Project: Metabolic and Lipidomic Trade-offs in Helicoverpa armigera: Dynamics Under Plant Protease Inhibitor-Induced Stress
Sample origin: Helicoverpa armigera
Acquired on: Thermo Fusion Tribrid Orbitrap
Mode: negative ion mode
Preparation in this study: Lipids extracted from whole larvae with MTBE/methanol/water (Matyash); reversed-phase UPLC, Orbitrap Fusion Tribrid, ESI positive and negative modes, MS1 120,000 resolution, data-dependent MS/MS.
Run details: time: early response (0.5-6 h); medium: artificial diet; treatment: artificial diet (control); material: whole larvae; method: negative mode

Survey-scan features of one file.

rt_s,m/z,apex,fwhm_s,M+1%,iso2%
48,315.1818,1.4e4,13,-,-
48,283.1552,1.3e4,18,-,-
48,355.1762,1.1e4,7,-,-
48,501.2349,9.8e3,7,-,-
50,445.2447,7.3e4,20,26,-
50,299.1869,6.4e4,16,-,-
50,612.3164,4.3e4,14,36,-
50,359.2071,3.5e4,11,-,-
50,493.3023,3.2e4,13,-,-
50,339.1814,3.1e4,14,-,-
50,299.0568,2.3e4,9,-,-
50,347.0876,2.2e4,13,-,-
50,531.1830,2.1e4,11,-,-
50,539.3079,1.8e4,13,-,-
50,517.2649,1.8e4,20,-,-
50,266.0758,1.5e4,20,-,-
50,363.2390,1.5e4,9,-,-
50,609.2690,1.5e4,14,-,-
50,315.0874,1.5e4,9,-,-
50,433.2446,1.4e4,16,-,-
50,459.1900,1.2e4,20,-,-
50,462.2538,1.2e4,11,-,-
50,383.2554,1.1e4,7,-,-
50,515.2498,1.1e4,18,-,-
50,529.3023,1.0e4,23,-,-
50,306.2074,9.7e3,7,-,-
50,446.2768,9.3e3,7,-,-
52,506.2529,6.7e4,13,19,-
52,397.2707,6.4e4,13,27,-
52,643.3345,4.8e4,11,26,-
52,439.2469,3.5e4,14,-,-
52,558.3403,2.8e4,11,-,-
52,497.2760,2.7e4,9,-,-
52,411.1793,2.5e4,16,-,-
52,281.0457,2.4e4,9,-,-
52,405.2048,2.4e4,14,-,-
52,269.1396,2.2e4,16,-,-
52,322.1139,2.1e4,18,-,-
52,463.1616,2.0e4,11,-,-
52,497.1567,1.9e4,9,-,-
52,403.2339,1.9e4,23,-,-
52,401.2182,1.7e4,13,-,-
52,437.2311,1.5e4,20,-,-
52,529.1673,1.4e4,9,-,-
52,534.2481,1.4e4,11,-,-
52,373.1877,1.3e4,11,-,-
52,503.2503,1.3e4,7,-,-
52,403.1660,1.2e4,9,-,-
52,556.3243,1.1e4,16,-,-
52,299.1508,1.1e4,14,-,-
52,281.0869,1.1e4,9,-,-
52,564.3408,9.7e3,7,-,-
52,408.2524,9.3e3,9,-,-
53,323.1867,7.7e4,18,22,-
53,484.3032,7.1e4,13,25,-
53,598.3375,6.6e4,9,30,-
53,519.2815,6.0e4,14,34,-
53,481.1823,5.3e4,14,-,-
53,510.2841,3.7e4,11,27,-
53,522.2590,2.7e4,13,-,-
53,536.2634,2.7e4,18,-,-
53,371.2075,2.6e4,16,-,-
53,733.5124,2.3e4,9,-,-
53,697.4308,2.2e4,9,-,-
53,332.2400,2.2e4,13,-,-
53,401.2547,2.0e4,18,-,-
53,488.2423,1.9e4,9,-,-
53,269.1759,1.9e4,18,-,-
53,309.1316,1.8e4,13,-,-
53,563.2534,1.6e4,9,-,-
53,405.2496,1.5e4,32,-,-
53,305.1757,1.4e4,21,-,-
53,525.2583,1.3e4,9,-,-
53,505.3025,1.3e4,14,-,-
53,731.4960,1.3e4,7,-,-
53,369.2286,1.2e4,25,-,-
53,371.2442,1.2e4,23,-,-
53,417.2497,1.1e4,16,-,-
53,389.2004,9.5e3,23,-,-
55,473.2758,7.8e4,13,22,-
55,315.2178,7.1e4,14,17,-
55,657.4594,5.5e4,11,38,-
55,365.2100,5.4e4,16,22,31
55,399.2370,4.7e4,13,24,-
55,293.0493,3.9e4,13,-,-
55,985.5023,3.9e4,11,56,-
55,661.4920,3.7e4,9,-,-
55,362.1723,3.0e4,9,-,-
55,299.1978,2.7e4,14,-,-
55,411.2389,2.3e4,11,-,-
55,487.2536,2.2e4,13,-,-
55,507.2475,2.2e4,11,-,-
55,415.2099,2.0e4,11,-,-
55,247.0438,2.0e4,7,-,-
55,509.2849,1.8e4,13,-,-
55,679.4413,1.8e4,9,-,-
55,449.2551,1.7e4,9,-,-
55,414.2498,1.7e4,13,-,-
55,655.4435,1.6e4,11,-,-
55,289.1809,1.6e4,16,-,-
